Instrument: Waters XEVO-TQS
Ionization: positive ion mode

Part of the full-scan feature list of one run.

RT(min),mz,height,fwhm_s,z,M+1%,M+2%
8.41,788.627,1.3e8,86,-,-,-
8.41,788.563,1.3e8,86,-,-,-
8.41,656.423,1.3e8,67,-,-,-
8.41,788.691,1.3e8,86,-,-,-
8.41,788.755,1.2e8,86,-,-,-
8.41,362.931,1.2e8,98,-,-,-
8.41,656.359,1.2e8,59,-,-,-
8.41,363.187,1.1e8,100,-,-,-
8.41,656.295,1.1e8,43,-,-,-
8.41,788.819,1.1e8,86,-,-,-
8.41,656.167,1.0e8,59,-,-,-
8.41,656.231,1.0e8,57,-,-,-
8.41,656.039,1.0e8,69,-,-,-
8.41,656.103,9.8e7,33,-,-,-
8.41,700.278,9.8e7,14,-,-,-
8.41,700.342,9.7e7,8,-,-,-
8.41,700.470,9.6e7,10,-,-,-
8.41,700.534,9.4e7,8,-,-,-
8.41,700.214,9.1e7,8,-,-,-
8.41,700.598,9.0e7,8,-,-,-
8.41,700.406,9.0e7,10,-,-,-
8.41,700.150,8.9e7,10,-,-,-
8.45,360.114,1.3e8,163,-,-,-
8.45,360.370,1.3e8,167,-,-,-
8.45,359.858,1.3e8,163,-,-,-
8.45,360.242,1.3e8,163,-,-,-
8.45,362.867,1.2e8,116,-,-,-
8.51,359.730,1.3e8,165,-,-,-
8.55,849.382,1.3e8,80,-,-,-
8.55,362.483,1.2e8,96,-,-,-
8.55,575.243,1.0e8,71,-,-,-
8.55,362.291,8.6e7,98,-,-,-
8.58,145.021,1.3e8,135,-,-,-
8.58,144.893,1.3e8,165,-,-,-
8.58,361.587,1.3e8,102,-,-,-
8.58,575.435,1.0e8,71,-,-,-
8.58,362.355,1.0e8,96,-,-,-
8.58,362.163,1.0e8,100,-,-,-
8.58,575.115,9.6e7,71,-,-,-
8.62,144.829,1.3e8,135,-,-,-
8.62,145.085,1.3e8,135,-,-,-
8.62,361.715,1.3e8,96,-,-,-
8.62,849.446,1.2e8,75,-,-,-
8.62,849.254,1.2e8,75,-,-,-
8.62,363.315,9.8e7,98,-,-,-
8.62,848.037,8.7e7,82,-,-,-
8.65,145.149,1.3e8,135,-,-,-
8.65,145.213,1.3e8,135,-,-,-
8.65,362.547,1.2e8,96,-,-,-
8.68,144.701,1.3e8,135,-,-,-
8.68,144.765,1.3e8,135,-,-,-
8.68,362.099,1.1e8,100,-,-,-
8.72,144.509,1.3e8,128,-,-,-
8.72,144.573,1.3e8,131,-,-,-
8.72,144.637,1.3e8,135,-,-,-
8.72,145.277,1.3e8,131,-,-,-
8.72,147.006,1.3e8,102,-,-,-
8.72,848.421,1.3e8,84,-,-,-
8.72,848.294,1.3e8,82,-,-,-
8.72,359.794,1.3e8,165,-,-,-
8.72,359.922,1.3e8,163,-,-,-
8.72,848.550,1.3e8,84,-,-,-
8.72,846.501,1.0e8,77,-,-,-
8.72,848.101,9.6e7,82,-,-,-
8.72,846.373,9.4e7,77,-,-,-
8.72,846.821,9.3e7,75,-,-,-
8.75,360.178,1.3e8,163,-,-,-
8.75,848.486,1.3e8,84,-,-,-
8.75,359.858,1.3e8,163,-,-,-
8.75,359.986,1.3e8,163,-,-,-
8.75,848.614,1.3e8,82,-,-,-
8.75,848.678,1.3e8,82,-,-,-
8.75,848.934,1.3e8,77,-,-,-
8.75,362.995,1.2e8,100,-,-,-
8.75,848.165,1.2e8,80,-,-,-
8.75,849.702,1.0e8,75,-,-,-
8.75,846.565,1.0e8,77,-,-,-
8.75,363.251,9.8e7,128,-,-,-
8.75,849.766,9.6e7,73,-,-,-
8.75,846.437,9.5e7,77,-,-,-
8.75,846.309,9.1e7,75,-,-,-
8.79,537.725,1.3e8,8,-,-,-
8.79,536.956,1.3e8,8,-,-,-
8.79,536.892,1.3e8,8,-,-,-
8.79,360.370,1.3e8,167,-,-,-
8.79,536.764,1.3e8,8,-,-,-
8.79,536.700,1.3e8,8,-,-,-
8.79,536.572,1.3e8,8,-,-,-
8.79,848.229,1.3e8,80,-,-,-
8.79,363.059,1.2e8,116,-,-,-
8.79,849.510,1.2e8,75,-,-,-
8.79,363.123,1.2e8,100,-,-,-
8.79,846.693,1.1e8,77,-,-,-
8.79,846.629,1.1e8,80,-,-,-
8.79,846.757,1.0e8,75,-,-,-
8.85,816.668,1.3e8,41,-,-,-
8.85,816.732,1.3e8,39,-,-,-
8.85,816.604,1.3e8,41,-,-,-
8.85,816.796,1.3e8,39,-,-,-
8.85,816.540,1.3e8,43,-,-,-
8.85,816.476,1.3e8,43,-,-,-
8.85,816.411,1.3e8,47,-,-,-
8.85,816.348,1.3e8,47,-,-,-
8.85,816.284,1.3e8,49,-,-,-
8.85,816.219,1.3e8,49,-,-,-
8.85,816.155,1.3e8,47,-,-,-
8.85,816.091,1.3e8,41,-,-,-
8.85,684.593,1.3e8,8,-,-,-
8.85,684.401,1.3e8,10,-,-,-
8.85,684.273,1.3e8,12,-,-,-
8.85,684.145,1.3e8,12,-,-,-
8.85,684.529,1.3e8,10,-,-,-
8.85,684.465,1.3e8,10,-,-,-
8.85,684.337,1.3e8,12,-,-,-
8.85,684.785,1.3e8,10,-,-,-
8.85,684.081,1.3e8,12,-,-,-
8.85,684.657,1.3e8,12,-,-,-
8.85,816.860,1.3e8,37,-,-,-
8.85,684.721,1.2e8,10,-,-,-
8.85,684.017,1.2e8,10,-,-,-
8.85,684.849,1.2e8,10,-,-,-
8.85,816.924,1.2e8,35,-,-,-
8.85,816.988,1.2e8,35,-,-,-
8.85,684.913,1.1e8,10,-,-,-
8.85,684.977,1.1e8,12,-,-,-
8.85,685.041,1.1e8,10,-,-,-
8.85,817.052,1.1e8,35,-,-,-
8.85,817.180,1.1e8,37,-,-,-
8.85,817.116,1.0e8,35,-,-,-
8.85,817.308,1.0e8,35,-,-,-
8.85,817.372,9.8e7,37,-,-,-
8.85,817.244,9.7e7,37,-,-,-
8.85,683.953,9.4e7,12,-,-,-
8.85,817.436,9.4e7,39,-,-,-
8.85,817.500,9.4e7,39,-,-,-
8.85,685.297,9.2e7,8,-,-,-
8.89,361.587,1.3e8,102,-,-,-
8.89,145.405,1.3e8,63,-,-,-
8.89,684.209,1.3e8,12,-,-,-
8.89,362.675,1.2e8,98,-,-,-
8.89,362.803,1.2e8,131,-,-,-
8.89,362.739,1.2e8,98,-,-,-
8.89,362.611,1.1e8,96,-,-,-
8.89,685.105,1.1e8,10,-,-,-
8.89,685.169,9.9e7,8,-,-,-
8.89,576.011,8.5e7,69,-,-,-
8.92,360.306,1.3e8,163,-,-,-
8.92,361.779,1.3e8,96,-,-,-
8.92,849.318,1.3e8,73,-,-,-
8.92,362.419,1.1e8,96,-,-,-
8.92,362.035,1.1e8,100,-,-,-
8.92,361.971,1.1e8,100,-,-,-
8.92,362.227,9.7e7,98,-,-,-
8.92,144.381,9.2e7,71,-,-,-
8.96,361.651,1.3e8,100,-,-,-
8.96,147.390,1.2e8,37,-,-,-
8.96,358.321,9.9e7,77,-,-,-
8.99,144.573,1.3e8,131,-,-,-
8.99,361.843,1.1e8,100,-,-,-
8.99,145.469,1.1e8,22,-,-,-
8.99,577.163,9.6e7,67,-,-,-
8.99,363.379,9.5e7,77,-,-,-
8.99,577.099,9.1e7,67,-,-,-
8.99,577.035,8.7e7,69,-,-,-
9.02,145.277,1.3e8,131,-,-,-
9.06,144.509,1.3e8,128,-,-,-
9.06,359.730,1.3e8,165,-,-,-
9.06,849.126,1.2e8,80,-,-,-
9.06,850.214,9.9e7,73,-,-,-
9.09,145.341,1.3e8,106,-,-,-
9.09,146.814,1.3e8,84,-,-,-
9.09,146.878,1.3e8,104,-,-,-
9.09,146.942,1.3e8,104,-,-,-
9.09,147.006,1.3e8,102,-,-,-
9.09,147.070,1.3e8,102,-,-,-
9.09,147.134,1.3e8,102,-,-,-
9.09,147.198,1.3e8,84,-,-,-
9.09,815.707,1.3e8,49,-,-,-
9.09,815.643,1.3e8,51,-,-,-
9.09,815.579,1.3e8,53,-,-,-
9.09,815.515,1.3e8,55,-,-,-
9.09,815.451,1.3e8,55,-,-,-
9.09,815.387,1.3e8,53,-,-,-
9.09,815.323,1.3e8,51,-,-,-
9.09,815.259,1.3e8,51,-,-,-
9.09,849.062,1.2e8,80,-,-,-
9.09,849.190,1.2e8,77,-,-,-
9.09,849.638,1.1e8,73,-,-,-
9.09,850.342,1.0e8,75,-,-,-
9.09,850.278,1.0e8,73,-,-,-
9.09,850.150,9.5e7,73,-,-,-
9.09,849.830,9.2e7,75,-,-,-
9.09,577.676,9.1e7,57,-,-,-
9.13,815.771,1.3e8,49,-,-,-
9.13,848.421,1.3e8,84,-,-,-
9.13,848.357,1.3e8,84,-,-,-
9.13,848.678,1.3e8,82,-,-,-
9.13,848.614,1.3e8,82,-,-,-
9.13,848.486,1.3e8,84,-,-,-
9.13,848.550,1.3e8,84,-,-,-
